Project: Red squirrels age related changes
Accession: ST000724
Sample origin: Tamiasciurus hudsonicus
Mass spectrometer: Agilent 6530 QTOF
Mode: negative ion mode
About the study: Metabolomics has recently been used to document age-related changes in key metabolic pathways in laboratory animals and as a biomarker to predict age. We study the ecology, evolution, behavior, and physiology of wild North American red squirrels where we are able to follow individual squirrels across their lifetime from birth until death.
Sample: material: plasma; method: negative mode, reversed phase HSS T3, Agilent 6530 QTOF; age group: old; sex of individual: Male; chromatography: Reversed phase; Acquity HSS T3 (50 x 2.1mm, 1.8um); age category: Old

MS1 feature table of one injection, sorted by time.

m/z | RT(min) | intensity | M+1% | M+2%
266.995 | 5.46 | 3.6e3 | - | -
359.036 | 5.46 | 2.6e3 | - | -
201.077 | 5.46 | 2.4e3 | - | -
263.902 | 5.46 | 2.2e3 | - | -
256.968 | 5.46 | 1.6e3 | - | -
199.017 | 5.46 | 1.4e3 | - | -
262.909 | 5.47 | 4.2e3 | - | -
261.902 | 5.47 | 3.6e3 | - | -
365.051 | 5.47 | 1.3e3 | - | -
225.013 | 5.47 | 1.3e3 | - | -
203.091 | 5.54 | 1.9e3 | - | -
242.943 | 5.54 | 1.4e3 | - | -
207.050 | 5.56 | 1.5e3 | - | -
187.007 | 5.57 | 1.6e3 | - | -
164.928 | 5.58 | 1.5e3 | - | -
207.835 | 5.59 | 1.8e3 | - | -
318.075 | 5.64 | 2.0e3 | 19 | -
363.145 | 5.64 | 1.8e3 | 19 | -
199.059 | 5.66 | 2.3e3 | - | -
467.132 | 5.66 | 1.9e3 | - | -
431.154 | 5.66 | 1.4e3 | - | -
799.243 | 5.66 | 1.4e3 | 38 | -
159.067 | 5.67 | 1.9e3 | - | -
299.077 | 5.75 | 4.3e3 | 16 | -
250.025 | 5.75 | 3.3e3 | 17 | 33
257.819 | 5.75 | 3.0e3 | - | -
160.842 | 5.76 | 7.8e3 | - | -
260.054 | 5.76 | 6.7e3 | - | -
385.141 | 5.76 | 1.5e3 | - | -
230.039 | 5.76 | 1.3e3 | - | -
162.839 | 5.77 | 7.4e3 | 5 | 36
228.043 | 5.78 | 3.1e3 | - | -
74.025 | 5.78 | 2.2e3 | - | -
151.040 | 5.79 | 2.5e3 | - | -
211.064 | 5.80 | 1.3e3 | - | -
265.075 | 5.83 | 5.5e3 | 19 | -
181.049 | 5.87 | 1.8e3 | - | -
385.873 | 5.89 | 1.3e3 | - | -
121.029 | 5.90 | 6.0e3 | 9 | -
233.006 | 5.90 | 5.4e3 | 13 | -
